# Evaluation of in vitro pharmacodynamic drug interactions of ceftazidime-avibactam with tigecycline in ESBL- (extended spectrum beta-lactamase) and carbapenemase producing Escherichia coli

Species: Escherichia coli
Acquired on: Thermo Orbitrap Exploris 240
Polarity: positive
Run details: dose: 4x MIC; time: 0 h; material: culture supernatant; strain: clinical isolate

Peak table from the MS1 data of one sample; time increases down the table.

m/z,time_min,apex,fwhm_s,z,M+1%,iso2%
74.060,7.21,8.0e5,21,-,-,-
70.064,7.22,3.3e6,6,-,-,-
280.131,7.22,2.2e6,5,-,-,-
321.168,7.22,7.1e5,6,-,-,-
557.260,7.24,4.5e6,6,1,34,-
513.281,7.24,3.5e6,10,1,31,6
220.131,7.24,1.5e6,9,-,-,-
301.115,7.24,8.3e5,5,-,-,-
622.307,7.24,8.0e5,5,-,-,-
345.129,7.24,8.0e5,6,-,-,-
69.784,7.24,7.8e5,6,-,-,-
60.043,7.24,6.9e5,12,-,-,-
527.281,7.25,1.5e6,22,1,27,-
568.297,7.25,1.4e6,6,1,32,-
468.281,7.25,1.0e6,13,-,-,-
279.118,7.25,6.7e5,6,-,-,-
580.296,7.25,5.7e5,6,-,-,-
219.141,7.27,1.1e6,10,-,-,-
607.307,7.27,8.0e5,5,-,-,-
350.174,7.27,7.0e5,9,-,-,-
329.182,7.28,5.7e6,6,1,14,-
447.244,7.28,4.9e6,6,1,21,-
409.171,7.28,4.2e6,12,1,19,-
692.360,7.28,2.2e6,5,1,32,-
475.239,7.28,1.1e6,6,-,-,-
571.417,7.30,3.0e6,8,1,37,-
471.255,7.30,2.8e6,13,1,27,-
260.160,7.30,1.7e6,5,-,-,-
302.171,7.30,1.2e6,11,-,-,-
167.089,7.30,1.1e6,66,-,-,-
219.128,7.30,9.8e5,9,-,-,-
493.237,7.30,9.0e5,13,1,33,-
276.134,7.30,7.7e5,6,-,-,-
251.114,7.31,1.8e6,6,-,-,-
241.115,7.31,1.7e6,7,-,-,-
69.070,7.31,1.5e6,4,-,-,-
400.219,7.31,1.3e6,6,1,23,-
305.113,7.31,1.1e6,6,-,-,-
304.186,7.31,7.4e5,6,-,-,-
291.155,7.31,7.2e5,6,-,-,-
272.197,7.33,5.6e6,6,1,10,-
626.350,7.33,5.0e6,6,1,31,-
452.190,7.33,4.6e6,6,1,20,5
90.055,7.33,2.4e6,27,-,-,-
613.366,7.33,2.0e6,5,1,23,-
404.226,7.33,1.9e6,6,1,20,-
795.470,7.33,1.4e6,4,-,-,-
304.169,7.33,1.2e6,6,-,-,-
594.360,7.33,9.4e5,6,-,-,-
498.138,7.33,8.2e5,6,-,-,-
526.287,7.33,7.7e5,4,-,-,-
360.154,7.33,7.5e5,7,1,35,-
827.460,7.33,7.1e5,5,1,53,-
685.423,7.33,7.1e5,4,-,-,-
358.208,7.33,6.5e5,7,-,-,-
144.102,7.33,5.9e5,6,-,-,-
338.171,7.35,4.2e6,6,1,23,-
385.219,7.35,1.1e6,6,-,-,-
274.176,7.35,7.3e5,10,-,-,-
74.060,7.35,6.8e5,6,-,-,-
598.307,7.35,6.2e5,5,-,-,-
428.213,7.36,3.5e6,6,1,22,-
283.126,7.36,3.0e6,7,1,11,-
410.203,7.36,2.3e6,6,1,18,-
173.092,7.36,1.7e6,5,-,-,-
225.123,7.36,1.2e6,7,-,-,-
175.090,7.36,1.1e6,5,-,-,-
303.202,7.36,1.1e6,7,-,-,-
373.208,7.36,1.0e6,7,-,-,-
384.224,7.36,7.0e5,6,-,-,-
127.086,7.36,6.0e5,6,-,-,-
84.043,7.36,5.8e5,7,-,-,-
197.128,7.38,3.5e6,7,1,12,-
331.208,7.38,1.1e6,5,-,-,-
353.182,7.38,6.6e5,10,1,31,-
244.130,7.38,6.2e5,6,-,-,-
330.059,7.39,2.6e6,5,1,11,-
120.081,7.39,2.4e6,24,-,-,-
365.181,7.39,8.4e5,12,-,-,-
499.214,7.39,6.3e5,5,-,-,-
404.179,7.41,2.3e6,6,1,22,-
612.334,7.41,1.0e6,21,1,25,-
594.312,7.41,9.8e5,6,1,35,-
461.260,7.41,9.8e5,10,-,-,-
642.333,7.41,8.6e5,5,-,-,-
475.239,7.41,8.5e5,7,-,-,-
347.171,7.41,5.8e5,4,-,-,-
214.126,7.42,4.8e6,32,-,-,-
401.287,7.42,2.9e6,7,1,16,-
526.323,7.42,1.9e6,11,1,33,-
371.228,7.42,1.8e6,7,1,15,-
387.139,7.42,1.4e6,6,1,22,-
281.113,7.42,1.1e6,5,-,-,-
500.355,7.42,9.3e5,7,1,27,-
454.302,7.42,8.3e5,15,-,-,-
242.150,7.42,7.9e5,7,-,-,-
506.333,7.42,7.3e5,6,-,-,-
550.308,7.42,6.6e5,7,-,-,-
460.312,7.44,5.1e6,5,1,20,-
313.121,7.44,1.6e6,7,1,19,-
440.213,7.44,1.3e6,6,1,21,-
502.286,7.44,1.1e6,4,1,26,-
373.281,7.44,7.0e5,18,-,-,-
332.181,7.44,7.0e5,8,-,-,-
452.213,7.44,6.2e5,8,-,-,-
312.153,7.45,4.2e6,5,1,15,-
400.207,7.45,4.0e6,7,1,22,-
581.328,7.45,2.3e6,5,1,32,-
299.100,7.45,2.2e6,5,-,-,-
509.211,7.45,2.1e6,5,1,24,-
489.302,7.45,1.8e6,4,-,-,-
143.081,7.45,1.3e6,7,-,-,-
154.086,7.45,6.3e5,32,-,-,-
570.324,7.45,6.0e5,7,-,-,-
452.190,7.47,2.0e6,7,1,19,-
241.116,7.47,1.5e6,5,-,-,-
166.058,7.47,1.4e6,11,-,-,-
376.126,7.47,1.2e6,5,-,-,-
271.153,7.47,9.3e5,4,-,-,-
356.218,7.47,8.5e5,6,-,-,-
650.290,7.47,8.2e5,6,-,-,-
565.238,7.47,7.4e5,5,-,-,-
291.074,7.47,6.5e5,3,-,-,-
351.077,7.47,6.2e5,6,-,-,-
396.164,7.47,6.2e5,4,-,-,-
346.197,7.49,2.5e6,6,1,21,-
366.082,7.49,2.2e6,4,-,-,-
74.060,7.49,2.1e6,6,-,-,-
345.144,7.50,6.4e6,11,1,18,-
513.172,7.50,5.1e6,4,1,23,-
183.113,7.50,4.6e6,6,1,10,-
433.219,7.50,1.7e6,6,1,23,-
483.161,7.50,1.6e6,4,-,-,-
123.044,7.50,1.6e6,11,-,-,-
265.035,7.50,1.4e6,4,-,-,-
384.153,7.50,7.3e5,6,-,-,-
171.074,7.50,6.9e5,12,-,-,-
507.211,7.50,6.0e5,6,-,-,-
490.146,7.50,5.8e5,5,-,-,-
383.100,7.52,6.0e5,6,1,35,-
183.084,7.53,6.2e6,11,1,4,-
136.075,7.53,6.0e6,11,-,-,-
188.101,7.53,2.6e6,11,-,-,-
284.100,7.53,2.5e6,5,-,-,-
285.101,7.53,1.1e6,7,1,17,-
119.049,7.53,8.5e5,11,-,-,-
323.057,7.55,5.0e6,6,1,9,6
420.153,7.55,3.8e6,12,1,21,7
259.092,7.55,2.3e6,6,1,11,-
333.084,7.55,2.2e6,6,1,20,9
440.166,7.55,1.9e6,5,1,21,-
555.133,7.55,1.8e6,4,-,-,-
147.044,7.55,1.8e6,12,1,12,-
517.177,7.55,1.2e6,4,-,-,-
210.064,7.55,9.8e5,4,-,-,-
62.060,7.55,9.2e5,7,-,-,-
297.048,7.55,8.3e5,6,-,-,-
371.040,7.55,7.9e5,5,1,16,-
593.088,7.55,7.8e5,5,-,-,-
335.004,7.56,5.3e6,6,1,11,13
382.137,7.56,5.2e6,6,1,16,6
420.093,7.56,9.9e5,5,1,26,18
458.108,7.56,8.6e5,7,1,23,18
246.144,7.56,6.9e5,5,-,-,-
322.056,7.56,6.3e5,5,-,-,-
372.960,7.58,1.7e6,5,-,-,-
104.070,7.59,3.8e6,10,1,5,-
87.044,7.59,1.4e6,6,-,-,-
122.924,7.59,1.1e6,7,-,-,-
86.060,7.59,1.0e6,6,-,-,-
277.118,7.59,9.5e5,5,-,-,-
329.030,7.59,9.5e5,7,-,-,-
379.007,7.59,6.2e5,6,-,-,-
608.279,7.61,6.3e5,5,-,-,-
407.265,7.63,6.5e6,5,1,25,3
247.128,7.63,4.0e6,5,1,9,-
337.056,7.63,3.7e6,4,1,15,-
299.100,7.63,3.1e6,4,1,10,-
570.323,7.63,1.8e6,5,1,28,-
400.201,7.63,1.4e6,4,1,20,-
239.154,7.63,1.4e6,4,-,-,-
445.220,7.63,1.3e6,5,1,26,-
473.226,7.63,1.0e6,5,1,24,-
439.242,7.63,6.8e5,5,-,-,-
375.012,7.63,6.4e5,4,-,-,-
281.101,7.64,3.0e6,6,1,9,6
292.117,7.64,2.0e6,4,-,-,-
164.091,7.64,1.5e6,4,-,-,-
254.161,7.64,8.8e5,4,-,-,-
146.081,7.64,8.7e5,4,-,-,-
242.150,7.66,6.9e6,6,1,12,-
120.081,7.66,2.2e6,30,-,-,-
265.035,7.66,1.6e6,6,1,8,13
244.213,7.66,6.9e5,5,-,-,-
190.126,7.67,1.8e6,6,1,7,-
433.219,7.67,8.3e5,6,1,17,-
338.170,7.67,6.3e5,6,-,-,-
233.149,7.69,5.1e6,7,1,11,-
313.163,7.69,7.0e5,4,-,-,-
327.017,7.69,6.4e5,5,-,-,-
275.207,7.70,3.5e6,22,-,-,-
509.211,7.70,2.1e6,4,1,24,-
404.169,7.70,1.4e6,5,-,-,-
592.248,7.70,1.2e6,6,1,31,-
411.236,7.70,9.3e5,6,1,23,-
521.247,7.70,6.7e5,4,-,-,-
593.341,7.70,6.3e5,4,-,-,-
216.207,7.70,5.9e5,4,-,-,-
289.061,7.72,4.8e6,4,1,9,-
454.302,7.72,2.5e6,9,1,18,-
420.153,7.72,2.4e6,5,1,23,-
303.202,7.72,2.1e6,6,1,17,-
500.355,7.72,1.4e6,6,1,21,-
328.126,7.72,1.4e6,6,1,10,-
214.126,7.72,1.1e6,6,-,-,-
273.088,7.72,7.7e5,4,-,-,-
471.255,7.72,7.7e5,8,1,21,-
589.366,7.72,5.9e5,8,1,34,-
190.053,7.72,5.8e5,5,-,-,-
427.255,7.73,1.1e6,6,1,19,-
571.265,7.73,1.1e6,9,1,25,-
434.192,7.73,6.9e5,6,-,-,-
382.197,7.75,7.0e6,6,1,19,-
400.207,7.75,2.3e6,8,1,23,-
555.385,7.75,1.7e6,10,1,29,8
554.292,7.75,1.5e6,11,-,-,-
447.244,7.75,8.9e5,6,1,17,-
740.392,7.75,7.6e5,9,1,24,-
373.208,7.75,7.2e5,6,-,-,-
225.098,7.76,5.8e6,6,1,9,-
173.128,7.76,2.8e6,6,1,10,-
201.123,7.76,2.2e6,6,-,-,-
290.171,7.76,1.5e6,12,-,-,-
462.198,7.76,1.5e6,6,1,23,-
277.085,7.76,1.3e6,7,1,10,-
215.127,7.76,9.1e5,5,-,-,-
336.158,7.80,2.2e6,7,1,12,-
199.107,7.80,1.5e6,6,1,11,-
143.081,7.80,1.0e6,6,-,-,-
173.092,7.80,1.0e6,6,-,-,-
300.203,7.80,1.0e6,6,1,15,-
272.197,7.81,2.0e6,9,1,16,-
259.153,7.81,9.4e5,6,-,-,-
304.186,7.81,5.8e5,6,-,-,-
405.213,7.83,4.0e6,14,1,20,-
570.324,7.83,3.8e6,9,1,28,-
452.190,7.83,1.1e6,7,1,19,-
246.145,7.83,9.9e5,6,1,11,-
778.408,7.83,7.0e5,16,-,-,-
104.053,7.84,1.7e6,6,-,-,-
364.197,7.84,1.7e6,6,1,23,-
721.386,7.84,6.4e5,13,-,-,-
230.150,7.86,3.7e6,6,1,13,-
359.265,7.86,2.7e6,14,1,21,-
341.182,7.86,1.9e6,6,1,16,-
303.202,7.86,1.1e6,5,-,-,-
233.095,7.86,9.4e5,6,-,-,-
302.171,7.87,2.1e6,4,1,10,-
271.153,7.87,5.8e5,5,-,-,-
483.292,7.89,6.0e6,8,1,23,4
182.081,7.89,3.5e6,22,-,-,-
222.076,7.89,1.8e6,6,1,14,-
72.081,7.90,6.8e6,12,-,-,-
428.214,7.90,3.3e6,6,1,17,-
398.168,7.90,8.4e5,6,1,24,-
227.655,7.90,7.9e5,19,2,31,-
620.349,7.90,7.3e5,7,1,29,-
462.198,7.92,1.0e6,6,1,23,-
719.417,7.92,9.5e5,6,1,34,-
260.160,7.92,8.6e5,5,-,-,-
143.118,7.92,8.4e5,6,-,-,-
213.160,7.92,7.2e5,7,-,-,-
305.134,7.92,6.8e5,9,-,-,-
352.153,7.92,5.8e5,11,-,-,-
546.313,7.93,2.0e6,6,1,20,-
188.105,7.95,6.0e5,5,-,-,-
253.118,7.96,4.0e6,7,1,13,-
357.213,7.98,2.6e6,11,1,21,-
879.455,7.98,1.4e6,11,1,41,12
265.121,7.98,1.2e6,6,-,-,-
320.181,7.98,1.1e6,7,-,-,-
598.330,7.98,9.7e5,11,1,36,-
378.169,7.98,6.4e5,6,-,-,-
434.192,7.98,5.8e5,6,-,-,-
674.349,7.98,5.7e5,13,1,51,-
295.128,8.00,5.4e6,4,1,16,-
129.102,8.00,2.2e6,5,-,-,-
277.118,8.00,2.1e6,6,1,17,-
535.250,8.00,2.0e6,6,1,26,-
157.097,8.00,7.5e5,4,-,-,-
424.207,8.01,2.2e6,4,1,23,-
463.185,8.01,6.8e5,9,-,-,-
217.082,8.03,3.5e6,4,-,-,-
385.124,8.03,1.6e6,4,1,18,-
341.134,8.03,9.4e5,5,-,-,-
340.047,8.04,7.6e5,10,-,-,-
74.060,8.06,1.1e6,14,-,-,-
285.047,8.06,8.3e5,10,-,-,-
713.066,8.06,8.3e5,10,-,-,-
711.068,8.06,7.0e5,11,-,-,-
715.063,8.06,6.2e5,10,-,-,-
338.050,8.07,8.9e5,11,-,-,-
166.086,8.09,4.4e6,4,-,-,-
263.139,8.09,2.3e6,12,1,17,-
292.129,8.09,7.0e5,8,1,15,-
277.085,8.10,4.7e6,9,1,12,5
495.211,8.10,9.1e5,6,1,28,-
182.048,8.10,5.8e5,6,-,-,-
241.154,8.10,5.7e5,18,-,-,-
305.134,8.12,4.7e6,6,1,14,-
265.154,8.12,1.0e6,14,1,20,-
258.108,8.13,1.7e6,6,1,19,-
229.118,8.13,8.7e5,8,1,11,11
122.081,8.15,5.3e6,8,-,-,-
185.092,8.15,1.1e6,7,-,-,-
400.207,8.15,1.0e6,7,1,21,-
359.265,8.15,1.0e6,6,-,-,-
166.086,8.16,4.8e6,7,-,-,-
146.081,8.16,1.1e6,7,-,-,-
207.080,8.16,8.1e5,6,-,-,-
225.123,8.16,6.9e5,12,1,17,-
447.244,8.16,6.5e5,6,1,20,-
269.161,8.18,6.6e6,6,1,12,-
72.081,8.18,6.0e6,7,-,-,-
249.090,8.18,5.8e6,5,1,9,4
118.086,8.18,5.7e6,5,-,-,-
174.087,8.18,3.5e6,6,-,-,-
230.150,8.18,2.7e6,7,1,13,-
130.050,8.18,2.6e6,10,-,-,-
257.149,8.18,2.4e6,11,1,13,-
245.077,8.18,2.1e6,6,-,-,-
401.287,8.18,1.5e6,6,1,18,-
336.158,8.18,1.5e6,5,-,-,-
267.101,8.18,1.4e6,7,-,-,-
267.108,8.18,1.4e6,5,1,10,-
320.181,8.18,1.3e6,6,1,12,-
462.198,8.18,1.1e6,5,1,28,-
169.097,8.18,1.0e6,6,-,-,-
531.276,8.18,9.9e5,7,1,26,-
148.060,8.18,9.8e5,10,-,-,-
247.129,8.18,9.2e5,7,1,12,-
211.144,8.18,8.9e5,12,-,-,-
199.107,8.18,8.4e5,7,1,11,-
582.287,8.18,7.6e5,5,-,-,-
291.134,8.18,7.4e5,10,1,17,-
104.053,8.18,7.3e5,7,-,-,-
527.282,8.18,6.9e5,7,1,28,-
322.139,8.18,6.7e5,7,-,-,-
102.055,8.18,6.3e5,7,-,-,-
127.050,8.18,5.8e5,12,-,-,-
239.139,8.18,5.8e5,12,1,18,-
197.128,8.18,5.7e5,12,-,-,-
291.097,8.20,9.0e5,3,-,-,-
410.203,8.20,8.8e5,4,-,-,-
171.076,8.20,6.4e5,6,-,-,-
283.126,8.21,1.2e6,4,-,-,-
162.997,8.23,2.3e6,4,-,-,-
299.959,8.23,1.5e6,3,-,-,-
184.979,8.23,1.4e6,4,-,-,-
297.189,8.23,1.2e6,3,-,-,-
233.087,8.23,8.6e5,5,-,-,-
319.171,8.23,7.9e5,3,-,-,-
279.131,8.23,7.2e5,5,-,-,-
242.938,8.23,7.2e5,3,-,-,-
265.116,8.23,5.7e5,5,-,-,-
174.013,8.24,6.0e6,5,-,-,-
160.034,8.24,3.6e6,4,1,7,-
263.097,8.24,2.0e6,6,1,8,-
242.001,8.24,7.8e5,5,-,-,-
331.085,8.24,6.6e5,6,-,-,-
445.963,8.24,5.8e5,5,-,-,-
162.050,8.26,1.4e6,8,-,-,-
750.792,8.26,1.3e6,7,-,-,-
284.910,8.26,1.0e6,9,-,-,-
134.019,8.26,6.9e5,8,-,-,-
634.875,8.27,6.9e6,6,1,11,4
352.897,8.27,6.3e6,8,1,5,34
624.846,8.27,5.6e6,7,1,9,30
702.862,8.27,4.5e6,6,1,14,5
692.833,8.27,4.0e6,7,1,13,33
770.849,8.27,3.1e6,6,1,15,5
294.938,8.27,3.1e6,7,-,-,-
760.820,8.27,2.7e6,6,1,13,28
682.804,8.27,1.9e6,8,1,10,-
828.808,8.27,1.8e6,6,1,21,31
838.836,8.27,1.8e6,6,1,14,-
296.009,8.27,1.4e6,7,1,9,-
818.779,8.27,8.9e5,7,1,22,82
896.795,8.27,7.5e5,6,1,25,25
298.024,8.27,6.3e5,7,-,-,-
556.859,8.29,6.4e6,7,1,8,32
176.066,8.29,2.0e6,8,-,-,-
616.814,8.29,1.4e6,8,-,-,-
752.789,8.29,8.6e5,7,1,14,22
312.040,8.29,6.7e5,7,-,-,-
210.050,8.29,6.6e5,8,-,-,-
122.081,8.32,6.1e6,5,-,-,-
684.801,8.32,1.2e6,8,1,11,19
463.065,8.32,7.7e5,6,1,15,-
478.843,8.33,3.2e6,9,1,7,66
